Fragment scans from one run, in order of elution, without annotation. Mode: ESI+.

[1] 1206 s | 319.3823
283.276 ... 100; 301.369 ... 88; 203.231 ... 35; 187.167 ... 24; 173.208 ... 24; 159.198 ... 21; 145.159 ... 20; 300.153 ... 18; 135.165 ... 17; 257.273 ... 16; 241.210 ... 14; 205.258 ... 14; 147.169 ... 13; 189.192 ... 13; 179.124 ... 11; 153.117 ... 11; 124.992 ... 11; 213.151 ... 7; 273.288 ... 7; 271.262 ... 7; 219.179 ... 6; 221.210 ... 6; 209.231 ... 6; 258.148 ... 6; 215.091 ... 6; 255.317 ... 5; 246.868 ... 4; 229.242 ... 4

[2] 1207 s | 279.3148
219.128 ... 100; 149.099 ... 61; 205.109 ... 41; 201.125 ... 26; 215.148 ... 7; 223.108 ... 5; 261.144 ... 5; 191.085 ... 4

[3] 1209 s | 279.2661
219.101 ... 100; 149.117 ... 48; 205.144 ... 19; 201.054 ... 9; 221.179 ... 6; 187.142 ... 6; 261.195 ... 5; 204.821 ... 4

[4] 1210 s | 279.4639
219.158 ... 100; 149.047 ... 38; 205.138 ... 16; 201.141 ... 13; 261.305 ... 4

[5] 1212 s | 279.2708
219.150 ... 100; 149.123 ... 53; 205.148 ... 45; 201.089 ... 28; 191.103 ... 8; 223.117 ... 3; 195.211 ... 3

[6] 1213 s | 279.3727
219.100 ... 100; 149.099 ... 24; 205.085 ... 12; 201.096 ... 11

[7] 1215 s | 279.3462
219.124 ... 100; 149.119 ... 57; 201.111 ... 16; 205.126 ... 16; 261.177 ... 6; 204.808 ... 4

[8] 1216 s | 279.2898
219.106 ... 100; 149.113 ... 45; 205.000 ... 14; 201.150 ... 12; 261.183 ... 10; 205.243 ... 9; 243.117 ... 5; 232.273 ... 4

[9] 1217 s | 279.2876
219.176 ... 100; 149.134 ... 69; 205.061 ... 30; 201.213 ... 18; 223.148 ... 7

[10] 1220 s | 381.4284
243.178 ... 100; 261.160 ... 74; 215.211 ... 59; 199.192 ... 44; 225.179 ... 43; 275.190 ... 39; 197.218 ... 34; 181.178 ... 20; 187.139 ... 18; 257.173 ... 13; 233.178 ... 12; 201.177 ... 11; 205.221 ... 11; 163.104 ... 11; 217.208 ... 11; 173.166 ... 10; 219.098 ... 9; 229.200 ... 8; 135.159 ... 8; 293.210 ... 8; 143.138 ... 7; 183.175 ... 7; 279.128 ... 7; 171.194 ... 7; 271.244 ... 6; 161.086 ... 5; 247.258 ... 5; 179.169 ... 5

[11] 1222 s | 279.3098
219.119 ... 100; 149.148 ... 78; 205.126 ... 41; 201.128 ... 25; 261.148 ... 17; 173.023 ... 4

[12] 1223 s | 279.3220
219.143 ... 100; 149.113 ... 73; 201.140 ... 24; 221.068 ... 14; 205.092 ... 12; 204.819 ... 6; 177.148 ... 6; 236.180 ... 5; 261.178 ... 4

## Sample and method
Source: Tithonia diversifolia
This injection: material: leaves; extract: methanol:water 7:3; method: positive mode, ion trap
Project: C.lacinia e T. diversifolia
